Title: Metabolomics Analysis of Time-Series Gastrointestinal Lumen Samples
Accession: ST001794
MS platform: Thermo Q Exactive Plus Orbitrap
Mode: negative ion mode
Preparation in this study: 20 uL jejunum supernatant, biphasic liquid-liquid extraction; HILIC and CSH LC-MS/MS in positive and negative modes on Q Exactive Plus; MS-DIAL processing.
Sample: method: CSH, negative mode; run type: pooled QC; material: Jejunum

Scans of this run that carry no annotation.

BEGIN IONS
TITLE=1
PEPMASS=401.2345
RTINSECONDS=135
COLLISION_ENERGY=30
75.0682 4
96.8654 4
279.2324 17
303.0722 5
305.2476 100
314.8755 7
335.7485 6
END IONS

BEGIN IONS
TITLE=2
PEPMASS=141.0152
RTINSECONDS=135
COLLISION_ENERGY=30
70.6162 87
71.0998 86
79.0283 83
82.3451 79
110.6818 86
141.0182 100
END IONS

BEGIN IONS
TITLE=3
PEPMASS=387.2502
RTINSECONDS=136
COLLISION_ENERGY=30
141.0151 16
155.9130 4
305.2471 100
387.2497 19
END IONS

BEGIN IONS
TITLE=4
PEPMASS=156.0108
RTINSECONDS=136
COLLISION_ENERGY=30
78.9721 2
79.9796 2
92.0488 47
156.0108 100
END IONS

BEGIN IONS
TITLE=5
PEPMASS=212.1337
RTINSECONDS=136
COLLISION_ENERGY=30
92.0488 30
136.0420 25
140.9998 36
146.0958 55
148.1115 100
156.0108 23
END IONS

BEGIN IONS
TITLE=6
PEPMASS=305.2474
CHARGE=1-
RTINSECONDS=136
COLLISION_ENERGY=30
141.0154 2
305.2472 100
END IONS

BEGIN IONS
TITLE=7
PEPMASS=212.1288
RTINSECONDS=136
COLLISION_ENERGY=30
92.0489 30
134.0265 7
136.0419 22
140.9999 35
146.0958 53
148.1115 100
156.0109 22
END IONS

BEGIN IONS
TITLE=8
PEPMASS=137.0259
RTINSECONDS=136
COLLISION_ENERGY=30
76.9685 29
89.6762 6
94.9789 100
112.9595 6
122.5958 6
END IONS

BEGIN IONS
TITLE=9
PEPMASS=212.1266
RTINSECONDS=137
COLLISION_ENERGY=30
92.0490 29
134.0262 5
136.0421 26
140.9997 35
146.0957 50
148.1115 100
156.0107 23
212.1236 10
END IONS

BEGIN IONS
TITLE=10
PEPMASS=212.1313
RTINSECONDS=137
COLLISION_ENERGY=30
92.0488 34
134.0264 5
136.0420 26
140.9997 33
146.0958 45
148.1114 100
156.0109 24
END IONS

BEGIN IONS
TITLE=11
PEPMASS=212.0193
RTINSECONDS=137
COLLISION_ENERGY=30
92.0489 32
134.0264 6
136.0421 22
140.9998 36
146.0958 51
148.1115 100
156.0107 24
END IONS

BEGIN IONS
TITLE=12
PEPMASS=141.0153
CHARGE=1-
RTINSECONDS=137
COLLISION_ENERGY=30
76.3208 100
86.8530 82
END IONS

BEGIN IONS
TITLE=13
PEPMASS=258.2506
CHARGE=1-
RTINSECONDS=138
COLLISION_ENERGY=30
258.1845 1
258.2507 100
END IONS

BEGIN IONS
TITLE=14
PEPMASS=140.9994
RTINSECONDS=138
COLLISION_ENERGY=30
106.9920 88
133.0490 100
END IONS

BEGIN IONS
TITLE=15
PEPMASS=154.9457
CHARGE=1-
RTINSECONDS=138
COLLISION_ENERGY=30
72.9916 1
154.9457 100
END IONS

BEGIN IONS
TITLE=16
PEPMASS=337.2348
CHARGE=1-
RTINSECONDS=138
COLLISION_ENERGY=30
254.9059 4
255.2317 100
337.2347 16
END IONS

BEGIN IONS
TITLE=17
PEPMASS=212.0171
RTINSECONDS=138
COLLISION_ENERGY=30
92.0489 31
134.0264 6
136.0421 25
140.9998 31
146.0958 51
148.1114 100
156.0107 25
END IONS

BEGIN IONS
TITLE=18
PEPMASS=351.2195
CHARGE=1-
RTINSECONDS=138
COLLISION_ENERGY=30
255.2317 100
END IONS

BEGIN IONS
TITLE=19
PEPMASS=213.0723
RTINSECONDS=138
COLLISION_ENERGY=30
92.0489 15
93.0521 18
136.0416 14
137.0450 7
141.0000 12
142.0035 23
147.0994 44
148.1118 8
149.1149 100
156.0110 8
157.0144 12
END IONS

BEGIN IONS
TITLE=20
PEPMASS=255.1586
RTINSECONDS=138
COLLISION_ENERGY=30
255.1503 1
255.2317 100
255.2822 1
255.2952 1
END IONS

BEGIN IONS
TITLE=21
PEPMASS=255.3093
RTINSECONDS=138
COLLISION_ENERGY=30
255.1535 1
255.1662 1
255.2317 100
255.2818 1
255.2945 1
END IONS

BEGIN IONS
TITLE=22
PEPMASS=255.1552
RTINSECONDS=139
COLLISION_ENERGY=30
255.1554 1
255.1663 1
255.2317 100
255.2811 1
255.2936 1
END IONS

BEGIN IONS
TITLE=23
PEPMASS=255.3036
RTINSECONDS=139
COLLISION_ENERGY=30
255.1500 1
255.2317 100
255.2824 1
255.2952 1
END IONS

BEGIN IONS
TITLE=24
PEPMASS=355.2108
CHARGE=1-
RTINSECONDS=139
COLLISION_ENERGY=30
78.9639 4
98.9703 96
255.2318 100
256.2348 8
257.2382 12
259.2550 6
END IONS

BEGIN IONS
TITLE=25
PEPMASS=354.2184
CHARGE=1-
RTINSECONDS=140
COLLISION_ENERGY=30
255.2316 36
256.2351 100
258.2505 27
END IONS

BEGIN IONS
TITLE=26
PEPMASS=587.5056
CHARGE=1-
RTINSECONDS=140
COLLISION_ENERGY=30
255.2317 100
END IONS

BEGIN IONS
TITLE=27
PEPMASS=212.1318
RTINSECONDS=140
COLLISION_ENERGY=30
92.0488 33
136.0421 23
140.9997 31
146.0958 49
148.1114 100
156.0109 25
199.0099 7
END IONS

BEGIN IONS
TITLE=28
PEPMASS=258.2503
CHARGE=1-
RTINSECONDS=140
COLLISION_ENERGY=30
258.1828 1
258.2506 100
258.3131 1
END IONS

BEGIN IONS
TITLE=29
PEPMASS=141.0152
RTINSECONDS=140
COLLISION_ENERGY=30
106.8696 66
141.0182 100
END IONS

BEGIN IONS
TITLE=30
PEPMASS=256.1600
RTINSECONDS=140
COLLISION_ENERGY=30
256.1568 1
256.1682 1
256.1848 1
256.2352 100
256.2849 1
256.2972 1
END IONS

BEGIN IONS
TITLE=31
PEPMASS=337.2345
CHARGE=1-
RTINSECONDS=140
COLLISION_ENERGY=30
255.2317 100
337.2346 21
END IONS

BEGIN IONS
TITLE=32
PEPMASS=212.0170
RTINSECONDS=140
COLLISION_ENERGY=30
92.0488 35
134.0264 5
136.0420 25
140.9997 35
146.0958 53
148.1114 100
156.0107 25
END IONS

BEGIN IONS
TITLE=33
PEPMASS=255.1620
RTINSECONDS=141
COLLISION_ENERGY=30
255.1515 1
255.1665 1
255.2317 100
255.2813 1
255.2949 1
END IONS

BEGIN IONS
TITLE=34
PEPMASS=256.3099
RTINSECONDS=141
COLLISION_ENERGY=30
256.1688 1
256.1848 1
256.2352 100
256.2846 1
256.2964 1
END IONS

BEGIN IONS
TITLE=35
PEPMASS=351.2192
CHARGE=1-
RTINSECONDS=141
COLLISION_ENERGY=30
255.2317 100
END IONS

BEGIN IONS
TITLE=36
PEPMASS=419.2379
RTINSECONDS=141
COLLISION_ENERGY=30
141.0151 22
199.9302 3
255.2316 100
337.2344 53
END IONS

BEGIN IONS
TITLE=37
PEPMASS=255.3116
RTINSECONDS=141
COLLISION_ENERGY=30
255.2317 100
255.2820 1
255.2970 1
END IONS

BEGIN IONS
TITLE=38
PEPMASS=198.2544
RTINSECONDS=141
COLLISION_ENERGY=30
134.0960 100
END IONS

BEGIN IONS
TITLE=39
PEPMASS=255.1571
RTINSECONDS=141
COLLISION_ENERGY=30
255.1669 1
255.2316 100
255.3151 1
END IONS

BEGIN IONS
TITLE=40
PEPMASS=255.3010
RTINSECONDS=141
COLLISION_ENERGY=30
255.2317 100
255.2969 1
END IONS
